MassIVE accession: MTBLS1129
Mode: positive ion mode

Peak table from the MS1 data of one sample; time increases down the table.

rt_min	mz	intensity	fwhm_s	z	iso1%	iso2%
0.42	191.971	8.5e3	4	-	-	-
0.42	254.007	5.3e3	3	-	-	-
0.43	265.023	2.6e4	8	-	-	-
0.43	218.151	6.1e3	2	-	-	-
0.43	249.042	5.1e3	4	1	26	-
0.44	193.928	9.8e3	9	-	-	-
0.44	130.524	8.6e3	8	-	-	-
0.44	139.529	8.1e3	7	-	-	-
0.44	249.046	5.2e3	5	1	25	-
0.44	136.929	3.0e4	9	-	-	-
0.44	161.978	1.0e4	8	-	-	-
0.45	169.034	8.6e3	6	-	-	-
0.46	195.967	2.1e4	9	-	-	-
0.47	218.980	1.2e4	5	-	-	-
0.47	270.949	7.2e3	2	-	-	-
0.48	172.973	6.2e3	5	-	-	-
0.49	128.949	1.8e4	8	-	-	-
0.50	123.038	5.3e3	6	-	-	-
0.51	110.006	2.3e4	7	-	-	-
0.51	176.036	6.0e3	1	-	-	-
0.52	236.070	1.6e4	7	-	-	-
0.52	159.968	6.8e3	5	-	-	-
0.52	167.011	5.1e3	7	-	-	-
0.52	88.952	3.1e4	2	-	-	-
0.52	141.000	2.0e4	2	-	-	-
0.52	273.954	1.6e4	1	-	-	-
0.52	88.019	1.1e4	1	-	-	-
0.53	277.103	1.8e4	2	-	-	-
0.53	125.069	1.6e4	3	-	-	-
0.53	160.132	9.1e3	3	-	-	-
0.53	202.038	1.5e4	3	-	-	-
0.54	434.118	7.0e3	2	-	-	-
0.54	196.986	5.8e3	3	-	-	-
0.54	112.050	2.9e4	2	-	-	-
0.54	259.137	2.1e4	2	2	31	-
0.54	113.034	2.0e4	1	-	-	-
0.54	327.066	1.4e4	3	-	-	-
0.54	517.260	1.2e4	2	1	24	-
0.54	186.115	1.1e4	1	-	-	-
0.54	346.037	5.3e3	2	-	-	-
0.55	192.159	3.7e4	2	1	9	-
0.55	226.961	2.6e4	3	-	-	-
0.55	262.130	1.9e4	3	-	-	-
0.55	174.149	7.2e3	2	-	-	-
0.55	183.008	5.0e3	2	-	-	-
0.55	237.030	3.3e4	2	-	-	-
0.55	201.007	3.1e4	2	-	-	-
0.55	110.011	3.0e4	3	-	-	-
0.55	152.003	3.0e4	2	1	4	-
0.55	188.023	2.9e4	3	-	-	-
0.55	110.976	2.6e4	2	-	-	-
0.55	170.013	2.6e4	3	-	-	-
0.55	297.016	2.3e4	2	-	-	-
0.55	128.986	2.1e4	1	-	-	-
0.55	309.050	1.9e4	2	-	-	-
0.55	136.025	1.7e4	2	-	-	-
0.55	173.012	8.1e3	2	-	-	-
0.55	315.023	8.0e3	2	-	-	-
0.55	154.035	7.3e3	2	-	-	-
0.55	424.995	6.6e3	2	-	-	-
0.55	387.047	6.2e3	2	-	-	-
0.55	244.968	5.3e3	3	-	-	-
0.56	113.964	3.2e4	34	1	7	4
0.56	374.203	2.6e4	2	1	19	-
0.56	145.050	1.4e4	2	-	-	-
0.56	252.991	1.4e4	2	-	-	-
0.56	343.018	6.4e3	2	-	-	-
0.56	393.004	5.9e3	3	-	-	-
0.56	158.506	5.5e3	3	-	-	-
0.56	191.982	5.4e3	3	-	-	-
0.56	134.118	3.5e4	2	-	-	-
0.56	346.997	1.9e4	3	-	-	-
0.56	204.383	1.5e4	2	-	-	-
0.56	302.972	8.2e3	3	-	-	-
0.57	285.981	5.1e3	2	-	-	-
0.57	96.045	7.5e3	2	-	-	-
0.57	231.141	7.2e3	2	-	-	-
0.57	135.028	6.3e3	2	-	-	-
0.58	265.026	3.1e4	2	-	-	-
0.58	461.273	8.9e3	2	1	24	-
0.59	324.044	1.7e4	2	1	15	8
0.59	308.090	1.0e4	3	-	-	-
0.59	401.061	5.0e3	2	1	22	-
0.60	110.036	3.1e4	2	-	-	-
0.60	193.003	2.4e4	4	-	-	-
0.60	357.037	2.3e4	2	-	-	-
0.60	205.021	2.2e4	3	1	23	15
0.60	237.989	2.2e4	3	-	-	-
0.60	272.967	2.1e4	3	-	-	-
0.60	374.029	1.9e4	2	1	18	-
0.60	409.004	1.5e4	2	-	-	-
0.60	311.033	1.4e4	2	1	14	-
0.60	236.970	1.1e4	2	-	-	-
0.60	156.020	1.0e4	2	-	-	-
0.60	120.020	8.5e3	3	-	-	-
0.60	94.040	5.2e3	3	-	-	-
0.60	295.064	1.2e4	2	-	-	-
0.60	117.520	1.1e4	3	-	-	-
0.60	108.514	8.2e3	3	-	-	-
0.60	443.187	7.0e3	3	-	-	-
0.61	239.009	6.9e3	3	-	-	-
0.63	229.155	9.7e3	3	-	-	-
0.63	258.943	5.1e3	3	-	-	-
0.64	128.951	2.1e4	79	-	-	-
0.65	203.050	6.1e3	7	-	-	-
0.65	156.040	5.4e3	3	-	-	-
0.66	282.119	1.1e4	3	-	-	-
0.67	158.154	1.4e4	4	-	-	-
0.67	288.962	5.1e3	3	-	-	-
0.68	136.014	2.3e4	3	-	-	-
0.68	255.006	6.5e3	3	-	-	-
0.68	290.135	2.7e4	3	1	14	-
0.68	130.050	2.0e4	4	-	-	-
0.68	232.013	8.1e3	4	-	-	-
0.68	250.025	5.6e3	2	-	-	-
0.70	241.156	7.3e3	3	1	14	-
0.71	236.073	1.5e4	5	-	-	-
0.72	141.959	3.2e4	77	-	-	-
0.73	142.976	1.2e4	17	-	-	-
0.74	203.036	5.9e3	2	-	-	-
0.75	273.951	7.6e3	2	-	-	-
0.75	236.070	1.8e4	6	-	-	-
0.76	195.965	8.2e3	4	-	-	-
0.78	236.999	5.1e3	3	-	-	-
0.78	236.073	1.8e4	3	-	-	-
0.78	206.049	1.1e4	6	1	10	-
0.78	218.151	6.5e3	16	1	17	-
0.79	79.019	6.1e3	22	-	-	-
0.79	139.987	5.2e3	29	-	-	-
0.80	236.070	1.7e4	5	-	-	-
0.81	318.167	5.9e3	7	-	-	-
0.81	329.216	5.4e3	5	-	-	-
0.81	313.051	1.2e4	6	1	21	21
0.82	152.058	3.6e4	9	-	-	-
0.82	364.065	6.6e3	9	-	-	-
0.82	210.019	6.4e3	6	-	-	-
0.82	118.122	6.1e3	13	-	-	-
0.82	196.989	5.9e3	6	-	-	-
0.82	181.026	5.1e3	3	-	-	-
0.82	261.057	3.1e4	6	1	11	-
0.82	162.530	1.4e4	6	-	-	-
0.82	347.039	7.7e3	7	-	-	-
0.83	113.036	2.8e4	6	-	-	-
0.83	346.020	8.5e3	6	-	-	-
0.83	380.997	6.3e3	7	-	-	-
0.83	412.985	5.1e3	3	1	27	-
0.83	171.536	1.9e4	6	-	-	-
0.83	203.008	1.3e4	3	-	-	-
0.83	192.008	7.8e3	6	-	-	-
0.85	464.097	1.2e4	3	1	17	-
0.86	118.065	1.3e4	4	-	-	-
0.86	283.024	1.3e4	5	-	-	-
0.86	121.065	1.2e4	4	1	11	-
0.86	250.057	5.6e3	3	-	-	-
0.86	204.064	1.5e4	4	-	-	-
0.86	401.102	1.1e4	3	1	24	-
0.86	220.029	6.3e3	2	-	-	-
0.87	317.998	9.8e3	4	1	12	-
0.87	348.163	8.4e3	3	1	25	-
0.88	326.183	1.2e4	4	1	15	-
0.88	249.152	9.1e3	8	-	-	-
0.89	324.077	7.2e3	3	-	-	-
0.89	360.024	9.3e3	7	1	17	-
0.90	202.039	8.9e3	4	-	-	-
0.90	180.517	7.5e3	5	-	-	-
0.90	204.979	7.0e3	4	-	-	-
0.90	464.074	6.9e3	3	1	22	31
0.90	205.997	6.8e3	4	-	-	-
0.90	304.068	5.1e3	5	-	-	-
0.91	247.051	3.3e4	3	-	-	-
0.91	344.058	1.2e4	6	-	-	-
0.91	322.076	1.2e4	5	-	-	-
0.91	189.523	7.4e3	6	-	-	-
0.91	351.096	7.0e3	3	-	-	-
0.91	232.540	5.8e3	2	-	-	-
0.91	124.990	5.7e3	3	-	-	-
0.92	173.030	1.9e4	4	1	17	-
0.92	203.025	1.7e4	3	-	-	-
0.92	216.056	1.5e4	3	-	-	-
0.92	389.045	1.1e4	3	-	-	-
0.92	331.000	9.0e3	3	-	-	-
0.92	143.002	8.6e3	2	-	-	-
0.92	166.018	7.6e3	2	-	-	-
0.92	187.048	6.6e3	2	2	31	-
0.92	132.102	2.6e4	3	1	8	-
0.92	86.096	2.5e4	3	1	7	-
0.92	345.025	6.8e3	3	-	-	-
0.93	272.960	9.4e3	5	-	-	-
0.96	236.073	2.0e4	8	-	-	-
0.97	176.038	1.6e4	4	-	-	-
0.99	200.077	9.2e3	4	-	-	-
0.99	217.059	5.5e3	4	-	-	-
1.00	301.143	2.6e4	2	-	-	-
1.00	432.239	2.6e4	3	1	19	-
1.00	347.150	2.2e4	3	1	19	-
1.00	319.155	1.8e4	3	1	14	-
1.00	399.112	1.2e4	3	1	14	-
1.00	300.009	8.4e3	5	-	-	-
1.00	364.137	7.9e3	3	1	14	-
1.00	454.218	6.9e3	2	-	-	-
1.00	360.183	5.1e3	2	-	-	-
1.00	470.186	1.4e4	3	1	19	-
1.00	234.065	1.2e4	4	-	-	-
1.00	385.129	8.1e3	7	1	35	32
1.02	88.951	3.0e4	1	-	-	-
1.02	198.939	2.1e4	1	-	-	-
1.02	77.037	2.0e4	1	-	-	-
1.02	194.153	1.5e4	6	-	-	-
1.02	91.053	1.3e4	2	-	-	-
1.02	231.907	1.1e4	3	-	-	-
1.02	259.991	1.0e4	2	-	-	-
1.02	280.094	7.8e3	1	-	-	-
1.03	327.056	7.9e3	7	2	21	-
1.04	613.158	2.4e4	5	1	23	13
1.04	651.107	7.7e3	6	-	-	-
1.04	337.043	6.1e3	5	2	38	-
1.04	130.050	5.8e3	4	-	-	-
1.04	484.117	1.4e4	4	1	21	12
1.04	355.073	5.4e3	4	-	-	-
1.05	308.084	1.9e4	3	2	21	-
1.05	318.069	6.0e3	3	2	36	-
1.05	339.078	6.0e3	4	-	-	-
1.06	220.026	5.4e3	3	-	-	-
1.08	112.007	5.3e3	72	-	-	-
1.09	130.967	1.6e4	85	-	-	-
1.10	189.007	1.4e4	4	1	11	-
1.11	255.942	6.4e3	3	-	-	-
1.11	165.048	7.8e3	52	-	-	-
1.14	236.073	2.5e4	7	-	-	-
1.18	276.143	9.6e3	5	-	-	-
1.18	185.115	5.3e3	6	-	-	-
1.19	279.096	6.5e3	2	-	-	-
1.21	279.092	6.1e3	2	-	-	-
1.22	220.026	5.5e3	3	-	-	-
1.23	272.936	5.2e3	3	-	-	-
1.23	255.945	8.0e3	10	-	-	-
1.25	290.086	2.6e4	5	1	12	-
1.25	269.106	1.4e4	5	1	14	-
1.28	154.990	6.4e3	57	-	-	-
1.29	255.942	8.3e3	9	-	-	-
1.29	220.023	5.9e3	6	-	-	-
1.29	158.962	8.0e3	27	-	-	-
1.35	236.073	3.0e4	17	-	-	-
1.35	220.026	5.9e3	3	-	-	-
1.35	110.009	3.1e4	76	1	16	-
1.36	185.115	5.9e3	8	-	-	-
1.36	255.945	8.2e3	8	-	-	-
1.37	272.936	5.6e3	13	-	-	-
1.44	279.092	7.0e3	12	-	-	-
1.45	322.054	7.7e3	9	-	-	-
1.46	306.081	3.1e4	7	-	-	-
1.46	159.028	1.8e4	8	-	-	-
1.46	574.162	2.0e4	4	1	23	5
1.46	153.058	8.1e3	6	-	-	-
1.46	135.030	7.8e3	6	-	-	-
1.46	309.043	7.5e3	9	-	-	-
1.46	412.077	7.4e3	6	-	-	-
1.46	388.040	5.7e3	7	-	-	-
1.46	482.998	5.1e3	6	-	-	-
1.47	284.099	2.4e4	6	1	12	-
1.47	371.051	1.4e4	7	1	20	-
1.47	229.155	6.9e3	3	-	-	-
1.47	237.986	6.1e3	4	-	-	-
1.47	368.050	5.4e3	5	-	-	-
1.47	559.392	1.3e4	3	-	-	-
1.47	229.152	7.2e3	8	-	-	-
1.47	237.989	5.9e3	5	-	-	-
1.48	220.999	3.0e4	6	-	-	-
1.48	119.035	1.3e4	6	-	-	-
1.48	193.004	1.0e4	6	-	-	-
1.48	429.067	6.8e3	7	1	19	-
1.48	154.022	6.2e3	7	-	-	-
1.48	370.031	6.9e3	7	-	-	-
1.51	375.187	6.7e3	6	-	-	-
1.52	141.001	2.6e4	1	-	-	-
1.52	198.939	1.7e4	1	-	-	-
1.52	77.037	1.5e4	1	-	-	-
1.52	100.111	1.2e4	1	-	-	-
1.52	163.026	1.2e4	2	-	-	-
1.52	231.907	1.2e4	41	-	-	-
1.52	259.989	9.3e3	2	-	-	-
1.52	368.844	6.7e3	2	-	-	-
1.53	185.024	5.9e3	10	-	-	-
1.55	272.933	5.5e3	3	-	-	-
1.56	255.942	8.1e3	3	-	-	-
1.56	257.979	7.0e3	10	-	-	-
1.56	279.092	6.1e3	6	-	-	-
1.58	158.027	3.0e4	91	-	-	-
1.61	279.092	6.5e3	5	-	-	-
1.62	255.945	8.1e3	10	-	-	-
1.62	272.936	5.2e3	4	-	-	-
1.64	195.963	5.8e3	39	-	-	-
1.66	151.035	5.4e3	53	-	-	-
1.67	257.975	6.6e3	2	-	-	-
1.68	162.007	5.1e3	51	-	-	-
1.70	218.974	5.2e3	11	-	-	-
1.72	236.073	3.0e4	18	-	-	-
1.72	128.019	2.5e4	52	-	-	-
1.72	187.057	6.6e3	50	-	-	-
1.72	290.945	9.3e3	51	-	-	-
1.73	273.955	1.6e4	53	-	-	-
1.74	159.969	1.1e4	76	-	-	-
1.74	118.122	1.0e4	48	-	-	-
1.74	79.018	9.2e3	50	-	-	-
1.74	220.023	8.0e3	12	-	-	-
1.74	203.035	1.0e4	49	-	-	-
1.77	293.077	1.0e4	3	1	14	-
1.77	188.067	3.0e4	3	1	9	-
1.77	293.073	1.1e4	4	-	-	-
1.78	134.118	1.4e4	9	1	10	-
1.80	160.987	1.6e4	52	-	-	-
1.80	272.933	5.3e3	10	-	-	-
1.81	185.023	7.2e3	12	-	-	-
1.81	285.667	5.9e3	3	-	-	-
1.82	412.254	5.9e3	4	-	-	-
1.82	417.206	2.8e4	2	2	37	-
1.82	302.178	6.4e3	3	2	32	-
1.82	436.177	5.6e3	3	2	47	-
1.83	433.208	5.6e3	3	2	45	-
1.84	246.206	2.2e4	3	1	19	-
1.84	469.201	8.4e3	3	1	25	-
1.84	400.236	6.2e3	3	2	43	-
1.85	370.138	2.0e4	2	2	35	-
1.85	323.182	7.8e3	3	-	-	-
1.85	630.280	6.7e3	2	1	29	-
1.86	309.664	3.4e4	2	2	35	-
1.86	261.633	1.1e4	3	-	-	-
1.86	505.235	1.1e4	2	1	24	13
1.86	328.638	9.8e3	2	-	-	-
1.86	247.096	8.1e3	2	3	41	-
1.86	244.165	7.8e3	3	-	-	-
1.86	522.251	6.7e3	2	-	-	-
1.86	362.152	5.6e3	3	2	37	-
1.86	279.092	1.1e4	5	-	-	-
1.86	167.013	1.1e4	24	-	-	-
1.86	255.942	8.5e3	5	-	-	-
1.87	320.654	1.0e4	2	2	33	-
1.87	346.032	1.6e4	2	2	26	-
1.87	355.039	1.4e4	2	2	24	-
1.87	542.068	1.2e4	1	-	-	-
1.87	136.062	1.2e4	2	-	-	-
1.87	630.082	1.0e4	2	-	-	-
1.87	327.059	1.0e4	2	2	29	-
1.87	653.106	8.8e3	1	-	-	-
1.88	346.037	1.6e4	3	-	-	-
1.88	112.050	1.5e4	2	-	-	-
1.88	354.030	1.3e4	2	2	25	-
1.88	375.137	1.1e4	2	2	31	-
1.88	656.369	7.4e3	2	-	-	-
1.88	678.349	5.4e3	2	-	-	-
1.89	738.374	1.5e4	2	1	29	-
1.89	669.103	1.2e4	2	1	24	-
1.89	711.311	6.5e3	2	1	32	-
1.89	479.579	6.4e3	2	-	-	-
1.89	263.071	2.8e4	4	1	11	-
1.89	716.390	2.0e4	2	1	36	-
1.89	358.701	1.1e4	2	2	39	-
1.89	598.293	6.3e3	3	-	-	-
1.90	333.175	8.5e3	2	-	-	-
1.90	272.021	5.2e3	3	-	-	-
1.90	91.054	3.5e4	2	1	8	-
1.90	119.073	3.0e4	2	-	-	-
1.90	572.138	2.1e4	2	-	-	-
1.90	131.049	2.1e4	2	1	12	-
1.90	93.070	2.1e4	2	1	11	-
1.90	120.879	1.9e4	2	-	-	-
1.90	77.039	1.9e4	3	1	8	-
1.90	204.033	1.6e4	3	-	-	-
1.90	302.001	1.4e4	3	-	-	-
1.90	333.992	1.3e4	3	-	-	-
1.90	188.068	1.2e4	3	1	12	-
1.90	234.062	1.2e4	3	-	-	-
1.90	370.112	1.1e4	1	-	-	-
1.90	534.189	1.0e4	2	-	-	-
1.90	117.057	9.9e3	2	-	-	-
1.90	453.064	9.5e3	2	-	-	-
1.90	391.093	8.9e3	2	1	18	-
1.90	388.086	6.6e3	2	2	38	-
1.90	467.081	5.5e3	2	-	-	-
1.91	267.029	2.0e4	3	-	-	-
1.91	210.051	5.1e3	3	-	-	-
1.91	246.206	1.6e4	2	-	-	-
1.91	281.113	9.9e3	2	-	-	-
1.91	304.161	5.7e3	4	-	-	-
1.92	550.118	1.1e4	2	-	-	-
1.92	279.096	9.5e3	3	-	-	-
1.92	294.537	5.9e3	2	-	-	-
1.92	589.141	1.8e4	2	1	25	-
1.92	439.596	7.5e3	2	-	-	-
1.92	476.035	6.2e3	2	-	-	-
1.93	461.731	3.7e4	2	-	-	-
1.93	461.476	3.5e4	2	2	52	-
1.93	152.057	2.9e4	3	-	-	-
1.93	306.053	1.6e4	2	-	-	-
1.93	112.050	1.5e4	2	-	-	-
1.93	573.143	1.4e4	2	1	21	-
1.93	614.966	1.2e4	2	3	99	-
1.93	462.101	1.0e4	1	-	-	-
1.93	314.048	7.2e3	2	-	-	-
1.93	470.964	5.8e3	2	2	42	-
